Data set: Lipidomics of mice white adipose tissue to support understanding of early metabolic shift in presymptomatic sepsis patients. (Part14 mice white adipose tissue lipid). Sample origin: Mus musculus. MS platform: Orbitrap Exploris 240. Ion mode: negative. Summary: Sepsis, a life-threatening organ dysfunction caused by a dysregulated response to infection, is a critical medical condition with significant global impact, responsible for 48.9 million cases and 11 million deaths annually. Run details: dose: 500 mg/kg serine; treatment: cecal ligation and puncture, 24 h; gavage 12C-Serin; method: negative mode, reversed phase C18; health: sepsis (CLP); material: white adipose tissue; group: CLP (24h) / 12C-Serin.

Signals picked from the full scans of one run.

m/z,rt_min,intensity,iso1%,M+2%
462.117,2.96,1.8e5,-,-
1307.205,2.96,1.7e5,-,-
1270.230,2.97,3.9e5,-,-
758.026,2.97,3.5e5,-,-
776.105,2.97,3.4e5,77,-
778.026,2.97,2.9e5,58,-
701.047,2.97,2.5e5,-,-
814.032,2.97,2.2e5,-,-
755.037,2.97,2.0e5,-,-
234.761,2.97,2.0e5,-,-
794.030,2.98,8.5e5,-,-
730.119,2.98,5.2e5,-,-
796.028,2.99,6.7e5,52,-
773.990,2.99,6.3e5,39,46
732.023,2.99,4.2e5,-,-
699.124,2.99,4.1e5,-,-
793.110,2.99,3.7e5,-,-
697.127,2.99,3.3e5,-,-
767.154,2.99,2.1e5,-,-
753.082,2.99,2.0e5,-,-
757.075,3.00,1.0e6,-,-
767.053,3.00,2.2e5,-,-
771.066,3.00,1.6e5,-,-
256.955,3.01,2.8e5,-,-
711.072,3.01,2.1e5,-,-
299.002,3.01,1.4e5,-,-
729.995,3.01,1.4e5,-,-
964.310,3.02,3.2e5,81,47
935.357,3.02,2.6e5,60,42
518.142,3.03,1.0e6,29,90
745.117,3.03,6.5e5,66,55
954.282,3.03,4.3e5,72,86
655.068,3.03,3.0e5,-,-
522.136,3.03,2.9e5,-,-
631.078,3.03,1.8e5,56,-
560.182,3.03,1.4e5,-,-
541.257,3.03,1.2e5,-,-
445.275,3.05,6.3e5,20,-
505.051,3.05,4.9e5,-,-
480.170,3.05,3.8e5,23,-
505.172,3.05,3.6e5,-,-
570.210,3.05,3.5e5,40,-
506.051,3.05,2.7e5,-,-
791.123,3.05,2.6e5,75,71
632.180,3.05,1.9e5,-,-
507.050,3.05,1.9e5,-,-
457.297,3.05,1.7e5,-,-
365.884,3.05,1.7e5,-,-
521.083,3.05,1.6e5,-,-
523.253,3.05,1.4e5,-,-
486.159,3.06,5.3e5,32,-
723.596,3.06,5.2e5,48,-
393.278,3.06,5.0e5,-,-
372.901,3.06,2.9e5,-,-
490.199,3.06,2.4e5,-,-
395.274,3.06,1.8e5,-,-
500.228,3.06,1.6e5,-,-
515.201,3.06,1.2e5,-,-
421.226,3.07,8.7e5,17,-
420.068,3.07,8.6e5,22,9
355.158,3.07,7.8e5,29,-
594.395,3.07,5.8e5,52,14
476.086,3.07,5.8e5,23,71
374.132,3.07,5.5e5,26,39
219.845,3.07,5.5e5,-,-
297.153,3.07,5.4e5,16,-
255.233,3.07,4.5e5,-,-
221.889,3.07,4.2e5,-,-
215.868,3.07,4.1e5,-,-
219.892,3.07,4.1e5,-,-
221.842,3.07,3.7e5,-,-
467.190,3.07,3.6e5,22,-
265.148,3.07,3.6e5,-,-
277.184,3.07,3.1e5,-,-
326.188,3.07,2.8e5,-,-
414.079,3.07,2.5e5,-,-
431.032,3.07,2.4e5,30,22
677.424,3.07,2.3e5,49,-
610.390,3.07,2.0e5,52,-
576.119,3.07,1.9e5,-,-
257.819,3.07,1.9e5,-,-
231.932,3.07,1.8e5,-,-
223.886,3.07,1.8e5,-,-
293.179,3.07,1.8e5,-,-
309.174,3.07,1.7e5,-,-
486.114,3.07,1.6e5,-,-
239.903,3.07,1.6e5,-,-
712.372,3.07,1.6e5,61,95
517.277,3.07,1.4e5,-,-
255.822,3.07,1.4e5,-,-
713.094,3.07,1.4e5,-,-
229.874,3.07,1.4e5,-,-
308.907,3.07,1.4e5,-,-
512.166,3.07,1.3e5,-,-
391.096,3.07,1.2e5,-,-
440.155,3.08,6.5e5,21,57
446.161,3.08,4.4e5,24,-
417.207,3.08,4.3e5,25,-
436.132,3.08,4.2e5,23,35
229.920,3.08,3.9e5,-,-
225.897,3.08,3.3e5,-,-
217.866,3.08,3.0e5,-,-
239.949,3.08,2.8e5,-,-
231.917,3.08,2.7e5,-,-
627.442,3.08,2.7e5,34,-
636.338,3.08,2.4e5,53,75
656.395,3.08,2.1e5,41,-
450.184,3.08,2.0e5,-,-
646.367,3.08,2.0e5,-,-
389.212,3.08,1.6e5,-,-
460.213,3.08,1.5e5,-,-
651.123,3.08,1.4e5,-,-
430.097,3.08,1.3e5,-,-
241.947,3.08,1.2e5,-,-
294.885,3.08,1.2e5,-,-
384.161,3.09,3.9e5,-,-
205.840,3.11,2.7e5,-,-
207.837,3.11,2.5e5,-,-
725.122,3.12,1.1e6,59,44
744.047,3.12,9.8e5,55,68
754.076,3.12,5.6e5,65,39
734.019,3.12,5.5e5,58,101
493.242,3.12,1.9e5,30,-
729.995,3.12,1.4e5,-,-
522.136,3.13,6.3e5,-,-
745.118,3.14,1.1e6,59,57
655.068,3.14,7.0e5,60,44
717.105,3.15,5.5e5,-,-
718.106,3.15,4.3e5,66,28
541.257,3.15,2.8e5,-,-
762.426,3.15,2.3e5,60,-
810.578,3.15,2.2e5,-,-
806.461,3.15,1.6e5,60,-
447.063,3.15,1.4e5,-,-
772.453,3.17,5.7e5,48,-
445.275,3.17,3.7e5,26,-
609.152,3.17,3.0e5,-,-
508.281,3.17,2.3e5,-,-
781.557,3.17,2.2e5,72,47
508.876,3.17,1.8e5,-,-
310.870,3.17,1.4e5,-,-
638.198,3.17,1.3e5,-,-
378.858,3.17,1.2e5,-,-
277.184,3.18,1.1e6,15,-
293.179,3.18,7.8e5,12,-
841.489,3.18,7.6e5,84,-
840.489,3.18,6.4e5,-,-
249.978,3.18,5.6e5,-,-
731.065,3.18,5.5e5,54,67
639.557,3.18,5.5e5,35,-
632.181,3.18,5.1e5,28,-
305.215,3.18,5.0e5,-,-
790.586,3.18,4.9e5,-,-
378.918,3.18,4.1e5,-,-
677.138,3.18,3.8e5,22,-
353.200,3.18,3.7e5,-,-
1081.903,3.18,3.5e5,51,-
310.931,3.18,3.5e5,-,-
523.252,3.18,3.3e5,32,-
739.566,3.18,3.1e5,49,-
320.886,3.18,2.8e5,-,-
231.932,3.18,2.7e5,-,-
397.226,3.18,2.4e5,-,-
457.297,3.18,2.3e5,25,-
540.164,3.18,2.2e5,-,-
456.862,3.18,1.9e5,-,-
319.231,3.18,1.7e5,-,-
706.185,3.18,1.6e5,-,-
491.359,3.18,1.4e5,-,-
625.165,3.18,1.4e5,-,-
608.151,3.18,1.2e5,-,-
291.200,3.19,9.3e5,12,-
843.490,3.19,9.0e5,42,50
381.174,3.19,8.1e5,36,-
403.306,3.19,7.5e5,25,-
457.226,3.19,6.5e5,45,-
309.174,3.19,6.5e5,15,-
235.926,3.19,6.3e5,-,-
472.176,3.19,5.7e5,30,-
1470.182,3.19,4.6e5,97,50
780.520,3.19,4.6e5,-,-
837.490,3.19,4.5e5,49,90
440.888,3.19,4.3e5,-,-
371.066,3.19,3.5e5,34,17
738.474,3.19,3.4e5,42,-
248.900,3.19,3.3e5,-,-
337.205,3.19,3.3e5,-,-
709.521,3.19,3.2e5,43,-
868.431,3.19,2.6e5,61,-
381.231,3.19,2.5e5,-,-
377.272,3.19,1.9e5,-,-
913.389,3.19,1.9e5,-,-
500.228,3.19,1.8e5,-,-
821.115,3.19,1.7e5,72,76
693.112,3.19,1.6e5,-,-
486.228,3.19,1.6e5,-,-
602.133,3.19,1.5e5,-,-
525.186,3.19,1.5e5,-,-
648.154,3.19,1.5e5,-,-
845.401,3.19,1.4e5,-,-
441.252,3.19,1.4e5,-,-
205.988,3.19,1.4e5,-,-
226.966,3.19,1.4e5,-,-
316.887,3.19,1.3e5,-,-
768.156,3.19,1.3e5,-,-
625.124,3.19,1.3e5,-,-
1004.406,3.19,1.3e5,-,-
425.257,3.19,1.2e5,-,-
411.206,3.19,1.2e5,-,-
808.572,3.20,1.1e6,56,-
242.943,3.20,6.9e5,-,-
570.211,3.20,5.5e5,37,-
288.936,3.20,5.1e5,-,-
700.168,3.20,4.0e5,36,-
807.575,3.20,2.8e5,-,-
598.081,3.20,2.7e5,57,-
541.165,3.20,2.6e5,-,-
936.419,3.20,2.4e5,59,-
429.179,3.20,1.8e5,-,-
446.845,3.20,1.6e5,-,-
853.554,3.20,1.5e5,-,-
581.049,3.20,1.4e5,-,-
446.905,3.20,1.3e5,-,-
427.178,3.20,1.3e5,-,-
597.079,3.21,3.7e5,-,-
461.116,3.21,3.7e5,-,-
859.459,3.21,2.5e5,66,-
343.994,3.21,1.9e5,-,-
417.112,3.21,1.9e5,30,71
858.462,3.21,1.7e5,-,-
415.115,3.21,1.7e5,-,-
455.318,3.21,1.4e5,-,-
492.194,3.22,1.1e6,26,32
299.026,3.22,4.0e5,-,-
443.223,3.22,2.9e5,-,-
452.119,3.22,2.8e5,-,-
519.104,3.22,1.9e5,-,-
462.147,3.22,1.3e5,-,-
442.090,3.23,9.0e5,23,80
486.159,3.23,4.9e5,-,-
480.170,3.23,2.7e5,-,-
454.116,3.23,2.4e5,-,-
631.078,3.23,1.8e5,-,-
505.172,3.23,1.6e5,-,-
400.147,3.23,1.4e5,-,-
357.014,3.23,1.2e5,-,-
522.135,3.24,6.9e5,24,-
410.176,3.24,2.9e5,-,-
229.920,3.24,1.7e5,-,-
665.137,3.25,7.2e5,48,-
463.095,3.25,6.2e5,40,34
594.123,3.25,3.7e5,-,-
670.117,3.25,2.2e5,-,-
225.897,3.25,2.1e5,-,-
567.088,3.26,1.1e6,49,32
682.097,3.26,1.0e6,55,-
1224.272,3.26,7.1e5,106,93
684.058,3.26,6.2e5,31,-
1223.272,3.26,5.5e5,-,-
593.122,3.26,4.6e5,-,-
589.070,3.26,2.3e5,-,-
732.036,3.26,2.0e5,-,-
678.027,3.26,1.4e5,-,-
570.847,3.26,1.4e5,-,-
321.904,3.26,1.2e5,-,-
737.994,3.28,7.9e5,46,-
203.087,3.28,7.4e5,-,-
1200.190,3.28,3.9e5,89,-
570.086,3.28,2.3e5,-,-
201.071,3.28,2.3e5,-,-
598.130,3.29,8.3e5,48,39
1124.187,3.29,8.2e5,91,91
607.137,3.29,5.9e5,54,39
720.010,3.29,4.6e5,70,67
906.278,3.29,4.4e5,68,91
678.060,3.29,4.3e5,69,-
625.031,3.29,3.7e5,-,-
491.090,3.29,3.4e5,47,-
658.004,3.29,3.4e5,-,-
916.307,3.29,3.3e5,59,-
694.034,3.29,3.3e5,-,-
694.109,3.29,3.1e5,59,50
887.354,3.29,2.9e5,69,-
623.109,3.29,2.7e5,54,81
203.074,3.29,2.3e5,-,-
697.047,3.29,2.1e5,-,-
606.139,3.29,2.1e5,-,-
627.028,3.29,1.7e5,-,-
687.020,3.29,1.5e5,-,-
880.263,3.29,1.5e5,-,-
227.495,3.29,1.3e5,-,-
668.032,3.30,7.5e5,62,-
649.130,3.30,7.3e5,-,-
748.044,3.30,6.0e5,44,23
730.040,3.30,4.8e5,-,-
693.034,3.30,3.8e5,-,-
683.007,3.30,2.2e5,-,-
684.007,3.30,1.9e5,-,-
650.132,3.31,5.2e5,-,-
848.058,3.31,2.6e5,84,88
744.047,3.32,1.1e6,60,78
736.017,3.32,8.3e5,52,-
754.075,3.32,5.3e5,56,40
735.019,3.32,4.9e5,-,-
645.131,3.32,2.0e5,57,-
519.103,3.32,1.4e5,-,-
880.010,3.32,1.4e5,-,-
745.117,3.34,4.3e5,65,46
502.138,3.34,2.2e5,-,-
655.067,3.34,2.0e5,64,46
299.002,3.34,2.0e5,-,-
224.027,3.34,1.9e5,-,-
255.822,3.34,1.9e5,-,-
231.917,3.34,1.6e5,-,-
257.819,3.34,1.5e5,-,-
297.047,3.35,6.9e5,20,17
626.271,3.35,6.8e5,27,-
221.842,3.35,4.5e5,-,-
803.105,3.35,3.9e5,-,-
221.025,3.35,3.3e5,-,-
239.949,3.35,1.8e5,-,-
492.109,3.35,1.6e5,27,-
371.065,3.35,1.5e5,39,-
505.051,3.35,1.3e5,54,-
821.116,3.36,8.8e5,69,59
219.845,3.36,7.1e5,-,-
210.950,3.36,5.1e5,-,-
256.955,3.36,4.0e5,-,-
804.105,3.36,3.5e5,76,38
468.106,3.36,2.6e5,34,104
217.865,3.36,2.4e5,-,-
229.921,3.36,2.4e5,-,-
229.874,3.36,1.9e5,-,-
219.892,3.36,1.8e5,-,-
221.889,3.36,1.8e5,-,-
757.075,3.36,1.4e5,43,-
523.059,3.36,1.3e5,-,-
956.010,3.36,1.3e5,81,92
416.074,3.36,1.2e5,44,102
857.094,3.36,1.2e5,-,-
805.992,3.37,7.9e5,60,79
787.069,3.37,5.4e5,77,66
707.076,3.37,4.0e5,54,73
215.868,3.37,3.7e5,-,-
493.242,3.37,2.7e5,-,-
734.097,3.37,2.7e5,55,63
816.020,3.37,2.6e5,67,48
935.108,3.37,2.5e5,72,50
833.074,3.37,1.9e5,69,44
512.166,3.37,1.7e5,20,-
843.967,3.37,1.5e5,42,53
504.135,3.37,1.3e5,32,-
797.961,3.38,6.9e5,60,46
795.964,3.38,6.0e5,61,-
697.109,3.38,1.4e5,66,-
261.892,3.41,1.9e5,-,-
263.889,3.41,1.3e5,-,-
662.997,3.43,1.5e5,-,-
209.834,3.43,1.5e5,-,-
621.111,3.44,7.7e5,44,32
630.007,3.44,5.0e5,57,98
640.036,3.44,4.8e5,53,70
634.002,3.44,2.4e5,30,-
650.065,3.44,1.5e5,-,-
661.000,3.44,1.4e5,-,-
754.074,3.46,7.6e5,59,-
593.122,3.47,8.1e5,-,-
297.047,3.47,4.8e5,-,-
1275.200,3.47,3.6e5,-,-
814.011,3.47,2.7e5,66,90
1274.194,3.47,2.6e5,-,-
795.088,3.47,2.4e5,70,-
683.134,3.47,2.3e5,47,62
771.109,3.47,2.2e5,-,-
771.977,3.47,2.1e5,65,-
645.130,3.47,2.1e5,-,-
701.103,3.47,2.1e5,-,-
373.045,3.47,1.9e5,-,-
699.106,3.47,1.8e5,-,-
670.116,3.47,1.8e5,-,-
919.952,3.47,1.5e5,-,-
227.493,3.47,1.5e5,-,-
730.996,3.47,1.4e5,72,-
984.289,3.47,1.3e5,-,-
958.259,3.47,1.2e5,84,-
966.290,3.47,1.2e5,-,-
929.982,3.47,1.2e5,-,-
672.100,3.48,1.0e6,-,-
203.087,3.48,8.3e5,-,-
759.004,3.48,6.1e5,70,81
594.123,3.48,5.2e5,45,-
589.070,3.48,4.8e5,47,36
639.127,3.48,4.1e5,41,-
824.042,3.48,3.1e5,61,-
702.024,3.48,3.0e5,-,-
701.026,3.48,2.7e5,-,-
796.008,3.48,2.6e5,70,95
703.025,3.48,2.5e5,58,-
760.082,3.48,2.4e5,54,77
1223.270,3.48,2.2e5,-,-
